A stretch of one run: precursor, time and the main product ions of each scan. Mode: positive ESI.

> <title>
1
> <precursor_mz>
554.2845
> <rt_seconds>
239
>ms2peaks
544.8074=24; 500.2622=24; 462.2633=24; 409.2261=41
399.2231=25; 381.1472=23; 335.6700=25; 328.1597=28
308.1619=24; 297.1298=24; 296.1335=46; 284.1179=39
263.1117=23; 251.0947=27; 242.1158=32; 240.1342=28
221.1254=25; 215.1400=33; 213.0838=30; 212.1376=29
209.1027=44; 187.1433=69; 173.1286=32; 171.1108=34
169.0948=31; 166.0845=28; 159.0905=27; 155.0809=25
141.1005=36; 136.0756=53; 130.1024=23; 130.0930=25
129.1026=100; 120.0804=59; 110.0711=80; 102.0524=25
//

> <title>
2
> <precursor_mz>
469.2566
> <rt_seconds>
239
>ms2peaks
433.1840=17; 405.2215=16; 308.1675=17; 296.1315=19
295.0946=17; 284.1254=34; 268.1360=21; 262.1350=20
248.1122=18; 243.1316=18; 237.1282=23; 229.1496=15
227.1069=25; 226.1169=18; 215.1367=17; 213.1593=18
209.1020=23; 199.1049=21; 197.1014=16; 189.1164=18
187.1434=37; 185.1632=45; 183.1103=15; 181.1113=17
177.0527=22; 173.1275=26; 170.1010=18; 169.1313=17
169.0961=20; 147.0424=16; 141.0994=44; 136.0763=16
129.1016=30; 120.0801=55; 111.0709=26; 110.0699=100
//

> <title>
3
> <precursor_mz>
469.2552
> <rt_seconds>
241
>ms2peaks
421.1753=21; 409.2274=28; 405.1964=26; 403.1941=21
335.6803=23; 296.1327=33; 288.1447=37; 284.1220=21
273.0538=21; 262.1380=22; 237.1309=28; 235.1150=30
226.1098=32; 220.1019=21; 214.1517=37; 209.1011=27
204.0999=32; 199.1805=32; 199.1092=33; 187.1429=47
185.1669=46; 181.1041=30; 178.0532=23; 177.0528=27
173.1262=30; 170.0987=21; 169.0951=42; 147.1152=29
147.0469=23; 143.1172=25; 141.1028=21; 136.0791=23
129.1049=31; 120.0799=63; 116.0673=21; 110.0710=100
//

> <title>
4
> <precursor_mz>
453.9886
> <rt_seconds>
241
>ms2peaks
433.1980=13; 423.2301=25; 421.1825=13; 405.1964=16
326.1803=11; 297.2074=13; 296.1346=23; 284.1217=24
278.1258=12; 268.1626=13; 260.1132=11; 255.1427=34
247.1261=14; 235.1148=21; 234.1329=13; 217.1050=10
215.1366=18; 213.1602=29; 212.1193=13; 188.1496=13
187.1430=46; 186.1657=10; 185.1631=44; 169.0957=46
166.0631=13; 162.1002=18; 157.0789=12; 156.0759=96
142.1212=13; 141.1012=32; 136.0734=16; 129.1035=11
120.0788=64; 110.0701=100; 103.0523=21; 101.0723=10
//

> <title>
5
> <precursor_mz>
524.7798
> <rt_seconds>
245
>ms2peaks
491.2475=14; 404.2187=14; 360.1446=12; 344.6776=15
286.1478=14; 284.1373=29; 270.1204=12; 256.1451=26
245.1331=13; 222.1202=12; 217.1327=12; 203.1044=11
200.1420=12; 199.1411=35; 177.1010=11; 175.1182=34
173.1337=12; 171.1484=78; 170.0633=33; 159.0877=20
158.0929=12; 156.0744=13; 155.0888=11; 141.1351=12
136.0751=100; 130.0635=13; 130.0486=13; 129.1011=29
126.0507=11; 125.0679=19; 120.0818=15; 119.0467=13
112.0850=13; 110.0708=12; 102.0520=13; 101.0725=11
//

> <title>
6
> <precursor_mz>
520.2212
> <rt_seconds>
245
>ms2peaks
515.2501=29; 426.1944=29; 391.1878=24; 374.1371=37
345.1697=60; 343.1947=32; 330.1650=24; 317.1116=62
283.1214=34; 271.1220=24; 270.1378=26; 258.1085=24
227.1105=25; 215.1433=30; 215.1089=24; 214.0969=72
213.0967=31; 201.1223=24; 185.1116=25; 173.1298=27
170.0595=26; 169.0712=27; 166.0546=36; 159.0915=92
158.0870=26; 157.0586=24; 155.1174=29; 144.0802=45
136.0727=46; 132.0781=28; 131.0667=25; 130.0634=100
129.1012=35; 120.0787=98; 110.0707=35; 101.0730=30
//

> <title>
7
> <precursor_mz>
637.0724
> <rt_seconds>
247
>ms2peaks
630.3127=28; 604.2457=23; 576.2375=21; 551.7850=24
539.2571=22; 497.2645=34; 398.1333=22; 336.1360=22
332.1152=21; 329.1740=23; 296.1326=26; 252.1071=26
244.1219=21; 234.0983=23; 228.1353=22; 226.1503=31
226.1153=35; 215.1027=22; 205.0941=20; 187.0824=26
186.1670=23; 186.1203=23; 185.1633=68; 183.0810=23
167.0877=29; 159.0912=38; 156.0770=22; 155.1169=22
155.0771=20; 145.0559=35; 136.0752=47; 132.0770=20
130.0671=24; 129.1020=100; 109.0619=23; 101.0669=24
//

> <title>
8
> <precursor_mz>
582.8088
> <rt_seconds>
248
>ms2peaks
533.2898=17; 484.3161=12; 469.7523=12; 469.2570=20
465.7208=14; 462.2518=12; 433.1957=28; 405.2009=17
403.1938=15; 362.1588=14; 296.1951=14; 296.1331=33
290.1657=17; 284.1237=21; 278.1237=19; 268.1655=12
262.1375=20; 247.1295=19; 235.1128=13; 225.1001=12
215.1372=21; 213.1579=37; 209.1026=18; 201.1217=16
187.1436=81; 185.1636=83; 181.1095=16; 169.0968=15
155.0820=16; 147.1104=13; 141.1022=15; 129.1005=29
120.0794=36; 111.0724=18; 110.0700=100; 101.0711=14
//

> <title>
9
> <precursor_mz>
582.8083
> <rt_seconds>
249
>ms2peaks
546.2835=16; 533.2976=23; 518.2825=14; 510.2683=15
469.7545=14; 469.2523=14; 462.2528=23; 433.2003=31
421.1862=16; 415.1968=14; 405.1992=19; 381.2248=14
362.1547=15; 308.1732=23; 297.1379=18; 296.1331=22
284.1234=25; 278.1271=18; 262.1397=24; 247.1291=14
235.1170=22; 225.0947=16; 215.1384=25; 213.1582=23
209.1037=24; 188.1423=20; 187.1426=77; 185.1640=100
173.1292=20; 169.0967=38; 155.0832=27; 147.1132=15
130.0853=15; 129.1004=15; 120.0788=27; 110.0708=97
//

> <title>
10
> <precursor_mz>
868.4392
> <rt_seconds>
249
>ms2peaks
868.4367=88; 849.4417=26; 838.4264=33; 837.4017=27
751.3768=27; 750.3795=34; 732.3619=56; 659.8448=24
651.3057=44; 645.3387=35; 634.3122=25; 623.3193=43
553.2443=23; 552.2421=24; 546.2650=28; 503.2663=25
498.2628=23; 441.2492=28; 430.1700=32; 419.2067=31
418.2071=61; 391.2105=24; 390.2140=100; 373.1830=24
370.2144=25; 319.1392=73; 315.1683=44; 313.1865=29
271.1390=22; 262.1148=25; 255.1443=38; 231.1460=23
228.1318=29; 156.0775=55; 132.0715=22; 129.1006=40
//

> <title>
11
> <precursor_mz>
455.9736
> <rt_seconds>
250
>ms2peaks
424.2217=14; 405.1896=17; 393.2050=17; 383.2410=17
370.1277=19; 365.1841=21; 353.1620=15; 328.1528=14
308.1621=17; 284.1492=23; 283.1457=17; 276.1342=18
275.1226=23; 255.1427=24; 238.1270=17; 237.1213=32
235.1150=36; 224.0795=17; 200.1075=14; 197.0974=15
195.0849=27; 192.0988=23; 191.0729=19; 187.1400=14
166.0603=24; 162.0999=16; 159.0903=21; 156.0747=26
147.1091=16; 138.0643=17; 136.0745=100; 130.0854=16
130.0605=19; 129.0997=55; 120.0810=83; 110.0705=76
//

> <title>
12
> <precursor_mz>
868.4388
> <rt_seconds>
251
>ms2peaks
868.4435=68; 849.4556=36; 750.3823=27; 733.3635=48
732.3663=68; 652.3044=24; 645.3333=53; 633.3087=32
623.3114=24; 546.2702=43; 529.2589=24; 528.2523=26
503.2642=40; 502.7689=40; 468.1643=24; 419.2086=24
418.2066=56; 402.1867=27; 391.2080=26; 390.2089=74
373.1860=25; 342.1781=27; 319.1388=100; 316.1639=28
297.1501=24; 285.1549=25; 262.1190=30; 259.1422=28
231.1450=33; 228.1341=40; 205.0971=34; 186.1239=26
177.1010=42; 156.0768=97; 129.0985=54; 110.0731=24
//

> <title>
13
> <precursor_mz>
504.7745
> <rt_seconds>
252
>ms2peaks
459.2629=14; 366.2014=18; 365.1946=47; 325.1685=17
324.1787=13; 297.1714=16; 277.1198=17; 255.0626=58
252.1089=100; 244.1258=15; 243.1422=14; 237.0839=14
235.0826=56; 229.1519=19; 228.1384=18; 227.1038=20
224.1117=25; 223.1496=14; 217.0892=13; 207.0881=23
201.1257=14; 199.1783=15; 187.0852=14; 185.1284=15
173.1260=13; 171.1420=12; 169.1314=16; 159.0775=16
147.0735=24; 145.0971=16; 130.0683=13; 130.0476=15
129.1012=53; 120.0799=44; 110.0727=34; 102.0521=15
//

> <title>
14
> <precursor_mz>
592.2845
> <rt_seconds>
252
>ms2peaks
525.7505=21; 519.2930=16; 488.2122=25; 476.2335=17
456.2185=24; 414.2022=17; 342.1754=16; 327.1997=17
297.1292=17; 258.1078=19; 249.1240=16; 244.1293=22
242.1501=16; 240.1300=30; 237.1270=17; 233.1244=17
231.1001=16; 222.1204=22; 214.0936=15; 213.0848=33
200.1373=20; 195.1162=16; 187.0697=17; 185.0918=15
181.1293=19; 173.1293=16; 156.0744=47; 141.0979=17
137.0686=19; 136.0762=17; 130.0687=19; 129.1014=100
129.0673=35; 120.0815=32; 110.0699=42; 104.0511=22
//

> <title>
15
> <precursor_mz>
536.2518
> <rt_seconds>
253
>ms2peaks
514.2690=18; 499.2746=20; 476.2163=20; 432.1987=25
411.1843=19; 406.1982=19; 401.1821=24; 383.1743=18
380.1815=18; 318.1574=22; 317.1136=24; 304.1635=19
295.1510=24; 279.1319=19; 265.0812=31; 264.1007=23
254.1607=23; 235.0994=18; 228.1162=18; 226.1199=37
225.0932=18; 187.0829=21; 185.1646=19; 175.1162=18
159.0898=100; 158.0937=19; 155.1158=19; 149.0624=20
145.0970=21; 136.0737=28; 133.0567=18; 132.0783=24
130.0619=23; 129.0986=40; 120.0798=23; 110.0723=18
//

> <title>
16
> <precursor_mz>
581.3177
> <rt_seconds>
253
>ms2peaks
491.2563=20; 484.3206=30; 469.2592=31; 448.2625=21
433.1928=21; 405.1972=29; 362.1516=26; 336.1744=19
316.1580=20; 302.1486=23; 293.1157=18; 288.1445=25
284.1265=35; 268.1651=27; 262.1388=25; 260.1142=20
237.1351=19; 213.1580=24; 211.1420=20; 209.1009=20
204.1347=23; 201.1200=26; 187.1439=32; 186.1679=19
185.1634=100; 181.1102=21; 173.1265=23; 169.0939=27
155.0833=27; 141.1018=35; 138.0641=25; 136.0726=66
129.1017=63; 127.0842=21; 120.0808=53; 110.0706=62
//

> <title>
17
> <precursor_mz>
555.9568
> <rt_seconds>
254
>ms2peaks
531.2679=19; 513.2605=17; 456.2112=18; 447.2716=17
412.2110=22; 390.1481=17; 385.1989=16; 357.2084=18
282.1769=18; 282.1324=17; 257.0746=16; 256.0864=19
253.1298=18; 244.0879=20; 240.1328=19; 233.0904=39
231.1684=20; 230.0951=22; 228.1474=21; 225.1164=20
221.1040=19; 199.1455=31; 198.1366=19; 185.1622=24
183.1434=27; 171.1150=26; 169.1333=39; 167.0819=25
157.0614=16; 147.0452=34; 136.0753=100; 130.0890=26
129.1007=23; 120.0786=31; 111.0726=19; 110.0706=45
//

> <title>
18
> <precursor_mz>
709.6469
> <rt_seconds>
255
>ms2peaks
568.2677=8; 545.2072=13; 544.2012=11; 525.2490=13
443.2461=8; 415.1646=8; 368.1871=10; 344.1300=11
328.1957=8; 314.1713=8; 313.1870=11; 279.1320=9
275.1649=8; 244.1276=20; 240.1352=24; 230.1140=8
226.1171=25; 226.0797=8; 222.1193=14; 217.0789=10
216.1344=11; 213.0874=17; 212.1010=11; 209.0894=9
200.1020=9; 198.1208=10; 195.0764=9; 185.0927=17
183.1479=14; 157.0905=8; 139.0847=10; 130.1049=11
129.1013=100; 120.0798=9; 110.0700=8; 106.0491=17
//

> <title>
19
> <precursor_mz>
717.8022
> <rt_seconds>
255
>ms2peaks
700.4040=31; 639.1963=26; 585.2623=51; 537.3081=31
526.1901=29; 503.2654=28; 450.1694=26; 440.2192=26
401.2070=28; 388.1597=42; 386.2012=28; 350.1686=37
345.1721=30; 327.1942=36; 299.1737=32; 297.8533=30
271.1135=31; 268.1649=37; 244.1310=39; 243.1411=31
239.1552=31; 227.1000=29; 217.1309=39; 217.0871=30
207.1099=29; 202.0817=34; 189.1232=41; 187.1414=26
187.0895=31; 174.0839=30; 159.0926=84; 156.0684=28
148.0587=30; 130.0612=49; 129.1013=100; 120.0797=40
//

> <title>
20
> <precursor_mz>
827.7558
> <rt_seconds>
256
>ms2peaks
769.8752=16; 748.3418=17; 727.4061=16; 713.4108=15
704.8275=20; 657.3796=15; 656.3616=20; 591.2690=16
429.1457=19; 424.2232=17; 415.1735=16; 407.2070=16
344.1250=30; 337.1439=15; 310.1648=15; 296.1830=21
258.1512=17; 258.1027=15; 244.1290=25; 240.1359=27
228.1152=19; 226.1194=37; 223.1223=15; 215.1453=22
213.0841=23; 209.0915=25; 197.1619=17; 189.0914=15
186.0856=15; 185.0869=15; 159.0762=29; 136.0736=24
130.1014=17; 129.1018=100; 115.0845=15; 102.0545=19
//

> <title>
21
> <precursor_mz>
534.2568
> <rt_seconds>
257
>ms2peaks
519.2244=12; 499.2687=15; 479.2346=16; 447.2339=11
379.1694=15; 371.2333=11; 338.6632=11; 334.1411=11
328.1921=13; 318.1241=13; 317.1075=29; 314.2059=17
313.1909=11; 304.1609=12; 284.1407=13; 256.1394=16
247.1384=12; 227.1130=18; 213.1546=13; 187.0851=11
185.0930=16; 170.0590=15; 169.0986=11; 167.0821=13
159.0902=100; 158.0909=12; 157.0938=15; 148.0622=15
136.0729=12; 132.0793=12; 131.0683=13; 130.0640=29
129.1022=26; 120.0783=14; 110.0714=22; 102.0525=15
//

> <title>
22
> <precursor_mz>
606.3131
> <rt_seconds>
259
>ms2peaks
571.3083=19; 567.2850=24; 507.2501=25; 461.2775=22
426.6994=20; 426.2104=33; 425.7121=32; 413.2545=17
371.2255=20; 332.1710=16; 266.1216=17; 254.1486=16
250.1118=22; 247.1353=16; 230.1132=18; 229.1529=25
215.1402=17; 212.1410=17; 212.1091=19; 199.1397=47
199.1029=21; 187.1423=18; 186.1230=16; 173.0885=16
171.1475=47; 167.0805=19; 162.0208=18; 159.1098=17
159.0920=23; 136.0754=100; 130.0641=16; 129.1010=34
125.0693=17; 119.0494=16; 115.0491=23; 110.0718=24
//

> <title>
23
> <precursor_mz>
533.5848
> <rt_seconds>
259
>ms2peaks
519.7264=12; 517.2699=22; 417.2495=16; 392.2533=17
391.7110=14; 345.1643=16; 334.1422=15; 317.6603=16
317.1111=23; 300.1039=11; 298.1683=11; 270.1554=15
266.1538=14; 265.0800=15; 256.1436=22; 227.1145=23
222.1232=12; 215.1361=14; 201.1220=11; 185.1631=14
185.0941=17; 183.1487=18; 173.1267=12; 170.0584=17
160.0952=13; 159.0917=100; 157.0962=17; 155.0833=24
148.0589=11; 148.0036=15; 136.0743=22; 132.0799=11
130.0626=51; 129.1034=31; 120.0801=14; 102.0546=15
//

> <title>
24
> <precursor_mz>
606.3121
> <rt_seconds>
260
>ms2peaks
567.2855=20; 507.7481=14; 426.7110=17; 426.2145=22
425.7130=53; 344.6757=13; 344.2015=13; 338.1812=11
332.1601=16; 321.1541=14; 286.1572=11; 285.1426=14
284.1360=36; 268.1291=11; 261.1273=13; 258.1112=11
256.1419=22; 251.1023=11; 233.1272=15; 229.1570=12
226.1157=13; 209.0953=12; 201.1256=14; 201.0701=11
199.1433=72; 187.1028=17; 175.1180=16; 172.1501=12
171.1478=76; 170.0592=18; 159.0890=38; 156.0746=16
136.0742=100; 129.0993=22; 125.0706=21; 110.0702=24
//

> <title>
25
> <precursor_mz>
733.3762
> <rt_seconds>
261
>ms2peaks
726.3918=24; 690.8195=24; 671.3632=22; 661.5551=22
644.0107=45; 607.3223=21; 551.2839=23; 535.2917=26
531.2176=26; 496.2226=23; 495.2908=27; 443.2429=28
384.1958=28; 326.1488=26; 321.1547=24; 319.1315=23
283.1463=28; 259.0937=24; 247.1212=23; 244.1289=24
227.1019=21; 226.1598=23; 213.1590=33; 203.1380=41
201.0825=23; 199.0611=23; 198.1208=23; 188.0722=23
185.1621=100; 143.0735=24; 136.0756=31; 132.1004=21
129.0996=33; 120.0810=22; 110.0682=26; 102.0528=22
//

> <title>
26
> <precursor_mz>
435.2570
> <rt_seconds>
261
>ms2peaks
414.2300=11; 374.1086=10; 365.6801=9; 355.1181=14
345.2028=9; 324.1392=11; 318.1799=14; 293.8005=10
287.1424=19; 263.0959=10; 261.1565=22; 247.9917=10
240.0949=13; 237.0761=9; 231.1688=12; 224.0614=10
224.0256=9; 215.1420=9; 205.0960=29; 193.0586=13
187.1082=11; 185.1613=16; 184.0705=12; 182.0349=10
178.1022=11; 177.1008=100; 167.0611=9; 162.0247=13
160.0896=9; 159.0849=46; 143.1164=13; 132.0773=10
129.1028=12; 129.0673=9; 120.0799=78; 110.0681=21
//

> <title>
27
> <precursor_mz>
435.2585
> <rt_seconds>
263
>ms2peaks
430.2800=9; 370.1758=8; 344.6667=7; 344.1975=11
341.1508=7; 325.6565=7; 316.0280=8; 271.0668=9
247.0599=7; 233.1644=19; 232.1650=11; 231.1687=20
228.1662=7; 227.0893=8; 212.1033=10; 209.0959=12
206.0984=8; 205.0986=37; 203.1264=8; 202.1245=11
200.1351=15; 179.0443=11; 178.1040=16; 177.1015=100
170.0579=9; 162.0209=15; 159.0852=12; 156.0509=9
155.0821=10; 136.0792=14; 133.0636=11; 132.1080=8
129.0990=11; 121.0820=17; 120.0797=77; 110.0705=14
//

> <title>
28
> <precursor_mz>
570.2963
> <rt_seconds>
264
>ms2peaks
496.2364=27; 479.2581=13; 468.2325=21; 434.2191=10
384.1454=10; 383.1499=100; 365.1913=12; 357.8334=12
339.1548=18; 311.1689=10; 291.1683=11; 268.1266=10
264.1203=13; 252.1084=14; 251.1499=26; 229.1579=19
229.1247=13; 225.1226=10; 201.1248=14; 201.0860=15
199.0682=12; 187.1060=10; 185.1293=13; 183.1482=12
171.1085=11; 170.1310=11; 169.1030=16; 159.0904=19
147.0759=63; 143.1152=14; 141.1021=14; 136.0733=20
129.0997=25; 120.0817=23; 110.0705=28; 102.0582=11
//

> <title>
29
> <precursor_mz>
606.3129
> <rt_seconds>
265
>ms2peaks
590.2999=11; 568.2869=9; 567.2833=38; 550.2573=7
508.2422=9; 507.7434=19; 507.2474=25; 466.2414=8
426.7108=9; 426.2158=12; 425.7114=46; 416.7091=13
385.1881=14; 362.2034=10; 338.1823=10; 333.1761=7
322.1562=8; 321.1553=9; 285.1487=7; 284.1393=22
261.1231=9; 256.1451=32; 235.1451=7; 233.1278=7
230.1149=11; 200.1452=13; 199.1431=60; 184.1084=7
171.1484=92; 160.0963=10; 159.0907=19; 137.0787=13
136.0751=100; 132.0789=7; 130.0616=8; 110.0692=7
//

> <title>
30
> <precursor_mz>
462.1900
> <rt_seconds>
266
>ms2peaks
404.1925=18; 378.6726=17; 377.6702=17; 368.1658=28
347.1618=18; 331.0880=17; 309.1212=21; 287.0732=17
257.0756=18; 256.0658=57; 255.0660=100; 231.0445=31
230.1217=29; 221.1248=21; 213.0961=19; 205.1156=18
199.1779=17; 188.0695=27; 187.1399=20; 183.1522=20
179.0515=25; 178.0365=21; 177.0334=83; 170.0231=19
162.0195=21; 159.0939=32; 155.1062=25; 153.0621=25
148.0439=17; 137.0744=21; 136.0714=26; 130.0487=35
129.1046=31; 120.0778=34; 116.0180=22; 110.0691=31
//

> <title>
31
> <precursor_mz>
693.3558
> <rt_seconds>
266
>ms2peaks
693.3605=43; 683.3232=19; 625.3066=16; 622.0330=16
571.3016=16; 545.2679=15; 525.2576=17; 467.7422=20
464.7470=16; 416.2357=24; 415.2316=64; 392.1896=18
388.2337=18; 387.2380=48; 378.2036=17; 328.1873=31
316.1666=100; 280.1379=17; 279.1303=83; 268.1642=18
261.1224=16; 246.1349=19; 245.1280=79; 229.1182=15
227.0997=20; 226.1241=19; 217.1316=25; 211.1393=20
208.0993=21; 169.0990=25; 155.0853=22; 141.1021=21
140.0722=18; 136.0753=23; 129.1023=39; 120.0830=39
//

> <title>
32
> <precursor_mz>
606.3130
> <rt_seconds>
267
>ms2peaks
590.2982=9; 572.3000=8; 568.2823=25; 567.2883=48
507.7453=11; 507.2367=32; 466.2375=9; 426.7155=11
426.2128=17; 425.7123=47; 404.2205=15; 402.2059=9
385.1829=11; 369.1856=9; 344.1890=15; 339.1770=9
338.1851=9; 321.1539=14; 286.1488=10; 284.1374=26
261.1237=14; 256.1457=24; 251.1136=10; 233.1299=14
230.1119=18; 200.1458=20; 199.1443=54; 175.1176=8
172.1518=14; 171.1485=100; 159.0920=27; 147.0473=10
137.0800=10; 136.0752=99; 130.0617=10; 125.0711=12
//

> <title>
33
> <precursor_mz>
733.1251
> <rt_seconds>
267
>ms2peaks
719.2955=22; 646.3357=18; 644.0039=27; 632.3161=20
616.2565=26; 587.2464=17; 523.2662=18; 521.2649=17
389.1271=21; 371.1874=20; 318.1212=16; 309.1223=25
300.1886=18; 274.1153=21; 253.0919=20; 233.0878=19
221.0880=44; 215.1411=17; 213.1574=54; 203.1384=100
202.0872=26; 201.0850=19; 186.1662=24; 185.1645=89
182.0903=24; 173.1311=22; 158.1371=19; 157.1291=20
155.0815=21; 145.0628=18; 136.0733=30; 132.1011=54
130.1031=25; 129.1012=40; 127.0880=29; 102.0511=19
//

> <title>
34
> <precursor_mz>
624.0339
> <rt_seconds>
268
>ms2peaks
624.0338=2; 622.0292=100; 558.0152=4; 541.0082=2
540.0062=14; 477.9878=5; 475.9946=3; 455.9866=3
413.9746=2; 393.9706=3
//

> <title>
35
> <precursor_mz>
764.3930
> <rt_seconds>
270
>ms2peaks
764.3965=7; 645.3324=8; 567.2655=6; 566.2651=28
512.7394=6; 459.2568=9; 447.1938=9; 405.1973=7
404.1998=12; 403.1956=100; 402.2153=6; 388.1862=6
387.1938=6; 386.1879=5; 385.1852=18; 362.2037=5
307.1425=13; 306.1413=18; 303.1561=6; 289.1141=13
285.1391=13; 284.1391=29; 261.1230=9; 257.1490=7
256.1413=21; 245.1400=6; 233.1263=5; 230.0743=6
213.0871=6; 199.1419=16; 171.1482=15; 159.0909=9
145.0313=6; 143.1140=6; 136.0762=34; 129.1023=10
//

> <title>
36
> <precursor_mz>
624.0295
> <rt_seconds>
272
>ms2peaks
624.0341=3; 622.0291=100; 558.0167=5; 540.0062=15
477.9892=6; 475.9927=3; 455.9873=3; 415.9717=2
413.9764=2; 393.9686=3
//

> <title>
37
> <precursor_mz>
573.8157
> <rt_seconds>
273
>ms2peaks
573.8155=100; 568.2913=29; 545.2680=20; 517.7778=47
517.2748=41; 496.2912=31; 464.2649=20; 440.4500=20
440.1894=20; 425.2288=23; 350.1658=22; 320.1785=40
320.1386=22; 296.1788=20; 293.1553=26; 269.1189=24
259.1094=23; 255.0957=20; 235.1148=26; 219.1303=30
217.1380=53; 215.1143=22; 201.1142=20; 187.1100=20
186.1692=22; 185.0846=24; 183.1457=24; 183.1079=24
173.1318=28; 169.0949=23; 167.0791=26; 144.0668=38
129.0998=44; 120.0767=22; 110.0724=31; 95.0636=27
//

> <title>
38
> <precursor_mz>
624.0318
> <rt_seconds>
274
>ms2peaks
624.0342=3; 622.0291=100; 558.0154=4; 541.0081=2
540.0058=12; 477.9898=5; 475.9920=3; 455.9852=3
415.9705=3; 413.9787=2; 393.9685=3; 331.9536=3
//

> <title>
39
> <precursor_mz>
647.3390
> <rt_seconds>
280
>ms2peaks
644.0036=26; 571.3008=16; 525.2300=15; 456.2096=16
453.2709=20; 426.2499=15; 412.7203=18; 285.1597=19
284.1607=100; 271.1102=15; 267.1499=18; 267.1121=15
266.1463=55; 258.1644=17; 256.1673=16; 229.0910=21
217.1132=16; 201.1262=18; 200.1373=17; 199.1787=21
197.1253=16; 187.1010=28; 186.0894=15; 185.0915=82
170.0598=20; 169.1370=17; 167.0791=62; 159.0898=32
157.0981=31; 155.1175=15; 155.0877=23; 141.1038=20
136.0763=25; 129.1006=33; 127.0866=14; 120.0816=28
//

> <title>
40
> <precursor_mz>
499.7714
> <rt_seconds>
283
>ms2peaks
472.2751=27; 453.2592=22; 350.2225=27; 330.1730=25
327.1856=24; 297.0212=26; 285.1909=26; 267.1796=22
265.1724=22; 256.1615=26; 251.1501=36; 240.1402=22
237.1323=97; 232.1279=36; 229.1586=23; 227.0797=20
223.1506=36; 209.1358=24; 187.0900=20; 186.1226=44
183.1480=20; 181.1337=24; 178.1321=24; 171.0619=23
170.0615=55; 166.0605=83; 160.0941=20; 159.0909=100
143.1196=28; 141.0994=23; 132.0780=39; 130.0636=51
129.1023=57; 122.0694=25; 120.0803=28; 110.0692=62
//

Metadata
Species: Mus musculus
Instrument: maXis
Preparation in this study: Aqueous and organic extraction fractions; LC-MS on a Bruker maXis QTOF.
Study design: Control mouse dataset with aqueous (A) and organic (B) extraction fractions of numbered samples, plus chow, stool, control and QC samples. Runs are triplicate injections of each sample.
Extract: aqueous
Study: Mouse dataset
Repository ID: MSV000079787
